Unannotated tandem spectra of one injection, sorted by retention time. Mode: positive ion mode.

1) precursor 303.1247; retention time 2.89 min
286.1253   31; 285.1234   101; 241.0901   63; 216.0975   24; 213.0888   25; 195.0911   52; 181.0654   47; 153.0677   42; 138.0596   85; 137.0579   1000; 123.0406   26; 122.0344   116; 110.0676   25; 84.0801   26

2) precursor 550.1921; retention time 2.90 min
305.0913   26; 304.0885   181; 303.0848   1000; 285.0747   29; 181.0474   23; 151.0368   155; 123.0412   23

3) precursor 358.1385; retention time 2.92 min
285.1224   96; 229.0966   199; 196.1415   51; 184.0929   57; 183.0888   241; 181.0482   709; 168.0786   203; 157.0828   86; 156.0782   1000; 153.0531   72; 140.0678   136; 129.0685   123; 118.0645   48; 86.0953   62

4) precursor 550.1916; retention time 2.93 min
305.0894   22; 304.0881   180; 303.0849   1000; 285.0743   25; 181.0480   30; 165.0532   21; 151.0373   229; 139.0374   27; 123.0416   26

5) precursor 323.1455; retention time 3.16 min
323.1462   1000; 307.1482   48; 306.1415   32; 305.1364   147; 257.0663   26; 180.0996   28; 167.0702   29; 164.0655   42; 146.0569   26; 134.0965   27; 128.0696   28; 123.0547   32; 107.0487   53; 84.0800   41

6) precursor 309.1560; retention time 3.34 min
307.1524   97; 307.1140   86; 275.0884   214; 275.0510   65; 274.0458   67; 259.0224   78; 232.0664   64; 231.0633   92; 225.0746   178; 181.0478   205; 173.0507   492; 151.0370   467; 146.0363   64; 129.0242   1000

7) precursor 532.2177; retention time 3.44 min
532.2171   84; 475.1489   46; 474.1475   265; 473.1438   1000; 357.1321   21; 342.1089   52; 325.1065   44; 297.1110   49; 293.0794   38; 275.0904   122; 265.0848   47; 231.0645   36

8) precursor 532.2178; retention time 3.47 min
532.2168   76; 475.1491   46; 474.1476   265; 473.1440   1000; 357.1321   22; 342.1094   60; 325.1062   60; 297.1115   56; 293.0802   45; 276.0935   24; 275.0906   148; 265.0846   54; 231.0641   41; 143.0324   22

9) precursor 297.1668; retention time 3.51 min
297.1672   648; 295.1492   137; 295.1140   64; 295.0705   1000; 251.0816   117; 249.0653   62; 223.0830   239; 222.0778   711; 221.0697   169; 180.1021   47; 179.0783   60; 141.0635   185; 133.1021   42; 123.0440   94

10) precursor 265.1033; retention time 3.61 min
265.1017   1000; 217.0719   820; 189.0866   625; 181.0532   621; 173.0969   590; 159.0793   655; 145.0984   847; 137.0591   701; 133.1008   559; 131.0828   843; 129.0701   602; 121.0621   977; 115.0551   605; 109.0647   617

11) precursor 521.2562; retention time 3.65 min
521.2576   1000; 519.1464   67; 359.1719   112; 321.1313   83; 307.1467   48; 281.1389   65; 279.1184   87; 278.1083   55; 277.1026   57; 267.1541   254; 249.1109   54; 235.0823   62; 227.1226   54; 217.0745   54

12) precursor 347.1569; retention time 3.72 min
347.1561   1000; 345.1416   177; 238.0355   38; 222.0722   41; 220.0261   36; 207.0468   60; 205.0638   69; 204.0613   932; 181.0490   39; 164.0706   41; 153.0541   68; 148.0722   130; 137.0600   42; 125.0582   71

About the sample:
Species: Homo sapiens
Acquired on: maXis
Preparation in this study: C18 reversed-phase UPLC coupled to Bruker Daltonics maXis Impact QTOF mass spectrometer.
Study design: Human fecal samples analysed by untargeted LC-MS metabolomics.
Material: feces
Method: C18 reversed-phase UPLC, Bruker maXis Impact QTOF
Title: ONR - Human- QTOF
Keywords: human, fecal
Repository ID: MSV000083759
